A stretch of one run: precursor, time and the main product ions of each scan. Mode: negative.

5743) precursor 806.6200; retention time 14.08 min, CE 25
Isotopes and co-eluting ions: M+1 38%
731.1092, 1837 | 371.7049, 2015 | 282.9616, 1744 | 156.9798, 6655 | 113.9248, 9999

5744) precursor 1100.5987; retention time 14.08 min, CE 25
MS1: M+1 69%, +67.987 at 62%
828.6454, 6420 | 741.5048, 1993 | 573.0229, 2084 | 564.4140, 1710 | 367.3593, 2051 | 340.9894, 1603 | 281.2491, 9999 | 148.8915, 1521
112.9845, 7187 | 84.9715, 1438

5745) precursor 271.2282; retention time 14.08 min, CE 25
271.2277, 9999 | 122.1352, 981 | 119.0299, 896

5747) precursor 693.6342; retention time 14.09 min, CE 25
580.2689, 9106 | 580.1891, 9999 | 378.0540, 5053 | 284.8025, 5317

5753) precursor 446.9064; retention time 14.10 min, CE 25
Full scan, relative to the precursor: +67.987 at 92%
242.9428, 3340 | 240.4050, 1016 | 175.1360, 1006 | 174.9552, 9999 | 115.8168, 914 | 107.3876, 925 | 97.4813, 1515 | 97.4752, 2104

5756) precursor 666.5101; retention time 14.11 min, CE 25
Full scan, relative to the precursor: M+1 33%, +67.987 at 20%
666.5104, 1919 | 498.1414, 1293 | 495.0351, 1130 | 465.0086, 1293 | 377.2106, 3823 | 288.2913, 2702 | 241.2170, 9999 | 189.0973, 955
165.9806, 1019 | 152.9951, 5663 | 128.8970, 1092 | 78.9570, 2221

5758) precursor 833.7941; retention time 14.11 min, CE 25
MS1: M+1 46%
734.7708, 5351 | 580.2206, 9999 | 580.1306, 6576 | 325.7560, 3737 | 192.8182, 3718 | 76.9381, 4006

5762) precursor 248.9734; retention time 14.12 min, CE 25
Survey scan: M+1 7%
248.9731, 9999 | 112.9843, 193

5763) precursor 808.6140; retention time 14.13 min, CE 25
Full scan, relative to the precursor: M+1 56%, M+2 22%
158.9746, 9999 | 116.9268, 558 | 115.9195, 9789 | 100.9323, 4362 | 99.9235, 415

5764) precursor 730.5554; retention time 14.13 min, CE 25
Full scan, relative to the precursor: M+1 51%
80.9154, 9999 | 78.9176, 1271

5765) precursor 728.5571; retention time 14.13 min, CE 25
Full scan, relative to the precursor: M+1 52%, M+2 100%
78.9175, 9999

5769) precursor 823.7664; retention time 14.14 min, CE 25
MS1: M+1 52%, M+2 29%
580.2223, 9999 | 580.1444, 9154 | 510.1402, 5078 | 330.3864, 4919

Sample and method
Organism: Homo sapiens
Acquired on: Thermo Q Exactive Orbitrap
Study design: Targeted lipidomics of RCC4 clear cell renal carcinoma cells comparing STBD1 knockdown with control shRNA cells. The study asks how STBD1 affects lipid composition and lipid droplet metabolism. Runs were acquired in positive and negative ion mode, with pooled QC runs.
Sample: material: renal cancer cells; genotype: STBD1 knockdown (shSTBD1); method: negative ion mode; strain: RCC4; extract: methanol-chloroform lipid extraction; medium: DMEM with 10% fetal bovine serum
Data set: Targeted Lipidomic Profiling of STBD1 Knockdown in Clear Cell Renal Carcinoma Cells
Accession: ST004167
